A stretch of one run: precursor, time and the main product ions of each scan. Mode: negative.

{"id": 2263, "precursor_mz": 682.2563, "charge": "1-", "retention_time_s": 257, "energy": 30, "masses": [122.9899,126.8728,148.8080,148.8140,148.8198,148.8255,148.8316,148.8384,148.8438,148.8497,281.2486,355.8205,410.3106,478.2937,667.7059,668.1149], "heights": [8,8,11,14,14,15,42,14,14,14,100,9,9,60,7,8]}

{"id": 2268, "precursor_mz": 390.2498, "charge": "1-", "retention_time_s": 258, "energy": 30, "masses": [75.6140,76.5911,80.3204,83.7532,90.2130,103.8557,131.3285,148.5797,150.8183,173.4909,175.5429,242.6817], "heights": [21,19,19,20,20,19,21,24,25,100,23,23]}

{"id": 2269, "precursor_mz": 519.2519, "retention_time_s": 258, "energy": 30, "masses": [75.8748,107.8638,123.0668,187.7976,219.2043,246.9449,274.7350,364.8880,383.2925], "heights": [59,57,55,56,55,67,60,58,100]}

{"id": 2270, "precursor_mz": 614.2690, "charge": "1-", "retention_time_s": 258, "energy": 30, "masses": [110.9294,193.1095,196.0389,265.1640,281.2486,323.2059,410.3112,478.2935,487.2499,588.8782], "heights": [3,4,5,4,100,4,5,43,4,5]}

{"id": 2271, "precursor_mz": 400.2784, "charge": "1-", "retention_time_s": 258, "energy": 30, "masses": [81.7153,84.0383,91.5854,99.8150,137.6650,173.4821,173.4918,221.3056,344.9626], "heights": [21,22,19,17,25,58,100,22,24]}

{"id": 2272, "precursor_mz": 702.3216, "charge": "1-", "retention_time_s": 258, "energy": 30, "masses": [112.9854,223.2209,314.2876,390.2611], "heights": [100,9,8,8]}

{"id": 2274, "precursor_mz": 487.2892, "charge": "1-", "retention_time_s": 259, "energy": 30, "masses": [140.8737,165.2094,166.8809,282.8561,321.8842,350.8435,487.2893], "heights": [3,3,3,4,3,6,100]}

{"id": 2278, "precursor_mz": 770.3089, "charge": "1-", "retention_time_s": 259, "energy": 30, "masses": [112.9855,124.8421,135.1520,174.1524,180.9728,220.1255,258.9075,372.2534,387.8340,437.2377,467.8665,479.8033], "heights": [100,13,13,16,16,12,12,12,13,14,12,12]}

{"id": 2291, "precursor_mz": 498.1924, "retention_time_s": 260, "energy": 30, "masses": [99.9257,100.9334,101.9409,105.1024,116.9283,126.8405,144.9229,145.9305,146.9746,154.9438,155.9515,172.9545,190.9651,245.9615,327.8880,341.3943,381.1739,456.0734], "heights": [56,100,21,12,18,11,21,13,28,30,44,36,50,11,12,11,48,12]}

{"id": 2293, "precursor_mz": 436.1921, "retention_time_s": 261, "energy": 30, "masses": [99.9259,155.9518,279.2341,327.2641,337.2408,378.8300,436.1924], "heights": [53,100,29,22,22,21,56]}

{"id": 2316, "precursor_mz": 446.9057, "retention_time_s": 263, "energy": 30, "masses": [146.9609,174.9559,242.9433], "heights": [5,100,9]}

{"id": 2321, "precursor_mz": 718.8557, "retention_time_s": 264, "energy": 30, "masses": [103.1428,105.8790,174.0962,174.9561,231.7903,242.9432,257.0804,310.9310,408.3513,564.3553], "heights": [9,9,8,62,10,100,10,30,9,9]}

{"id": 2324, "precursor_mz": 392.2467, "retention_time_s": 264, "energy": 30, "masses": [85.0568,119.9466,148.8150,171.1346], "heights": [53,100,57,47]}

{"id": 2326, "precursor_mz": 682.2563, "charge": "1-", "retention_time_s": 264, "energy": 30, "masses": [107.1237,111.0865,112.9853,125.8618,281.2485,331.7269,373.7675,382.1003,406.8915,410.3068,450.2378,478.2944,544.1722], "heights": [8,10,14,10,100,10,12,11,10,11,11,56,12]}

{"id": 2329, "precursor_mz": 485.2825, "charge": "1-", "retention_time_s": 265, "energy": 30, "masses": [485.2012,485.2826,485.3656], "heights": [1,100,1]}

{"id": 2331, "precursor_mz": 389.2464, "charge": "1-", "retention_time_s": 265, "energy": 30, "masses": [91.8577,93.9143,172.2140,349.8847], "heights": [90,94,90,100]}

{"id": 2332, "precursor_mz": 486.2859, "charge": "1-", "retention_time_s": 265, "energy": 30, "masses": [86.1092,173.4841,486.2860], "heights": [1,1,100]}

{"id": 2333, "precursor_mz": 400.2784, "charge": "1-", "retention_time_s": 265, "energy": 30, "masses": [86.0199,162.9821,187.2324,196.8945], "heights": [64,83,71,100]}

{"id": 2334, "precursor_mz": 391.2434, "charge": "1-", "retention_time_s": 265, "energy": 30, "masses": [79.9762,102.9564,165.0434,186.9288,186.9387,253.0951,254.9270,260.1776,287.9765,288.2007,294.0851,339.2238,363.0468], "heights": [14,23,13,43,100,12,39,13,15,13,13,14,12]}

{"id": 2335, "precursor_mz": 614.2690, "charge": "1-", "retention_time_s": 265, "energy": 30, "masses": [79.0916,105.9671,281.2485,313.9400,363.1743,402.3589,478.2943,503.8567,586.3301], "heights": [5,6,100,6,6,6,39,5,5]}

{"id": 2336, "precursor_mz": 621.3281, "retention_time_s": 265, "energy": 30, "masses": [78.0294,92.0234,104.0091,108.9867,145.0770,151.0399,194.7775,234.1947,253.0007,384.4174,485.2823], "heights": [21,19,20,20,20,100,18,23,25,22,56]}

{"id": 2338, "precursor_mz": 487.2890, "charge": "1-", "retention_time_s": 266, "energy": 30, "masses": [215.8976,245.7212,272.2472,302.0588,350.8433,463.4708,487.2891], "heights": [3,3,3,3,7,3,100]}

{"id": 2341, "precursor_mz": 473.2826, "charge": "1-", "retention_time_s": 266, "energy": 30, "masses": [119.9722,125.9850,134.0260,135.8316,210.7743,296.7017,336.9719,473.2827], "heights": [7,7,7,6,7,7,7,100]}

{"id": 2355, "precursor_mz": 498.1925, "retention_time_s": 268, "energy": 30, "masses": [96.0924,99.9253,100.9335,108.1015,116.9281,144.9235,145.9299,146.9746,154.9438,155.9516,172.9545,190.9642,284.7806,287.8885,325.1103,381.1744,407.9090,436.1925], "heights": [14,37,100,14,26,23,14,35,27,26,22,43,13,15,15,23,16,17]}

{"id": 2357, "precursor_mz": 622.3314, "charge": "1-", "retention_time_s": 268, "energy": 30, "masses": [111.0391,112.9856,149.1150,157.1199,399.9393,407.0459,413.9790,421.8925,485.2829], "heights": [38,38,36,32,44,42,41,38,100]}

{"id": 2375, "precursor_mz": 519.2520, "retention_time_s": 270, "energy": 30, "masses": [125.0992,136.8744,148.8321,148.8488,148.8724,151.0959,201.9518,212.9314,221.7553,221.9131,376.3650,446.7198], "heights": [16,18,100,45,22,19,16,17,17,16,16,18]}

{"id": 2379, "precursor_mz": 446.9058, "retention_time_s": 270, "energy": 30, "masses": [146.9610,174.9560,242.9435], "heights": [6,100,9]}

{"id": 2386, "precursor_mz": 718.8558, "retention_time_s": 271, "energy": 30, "masses": [79.9523,85.0918,162.9387,174.9561,242.9433,310.9317,337.9160,355.2857,477.3080,529.1586], "heights": [11,9,10,84,100,32,10,11,10,10]}

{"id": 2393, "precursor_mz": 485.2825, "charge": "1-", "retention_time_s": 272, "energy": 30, "masses": [485.2012,485.2827], "heights": [1,100]}

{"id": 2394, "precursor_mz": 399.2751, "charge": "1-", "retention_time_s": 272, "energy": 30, "masses": [110.1000,143.0986,182.2063,260.8185,385.9386], "heights": [100,88,85,85,97]}

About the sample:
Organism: Helicoverpa armigera
Acquired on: Thermo Fusion Tribrid Orbitrap
Treatment: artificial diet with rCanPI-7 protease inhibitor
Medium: artificial diet
Time: late response (48 h)
Method: negative mode
Material: whole larvae
Sample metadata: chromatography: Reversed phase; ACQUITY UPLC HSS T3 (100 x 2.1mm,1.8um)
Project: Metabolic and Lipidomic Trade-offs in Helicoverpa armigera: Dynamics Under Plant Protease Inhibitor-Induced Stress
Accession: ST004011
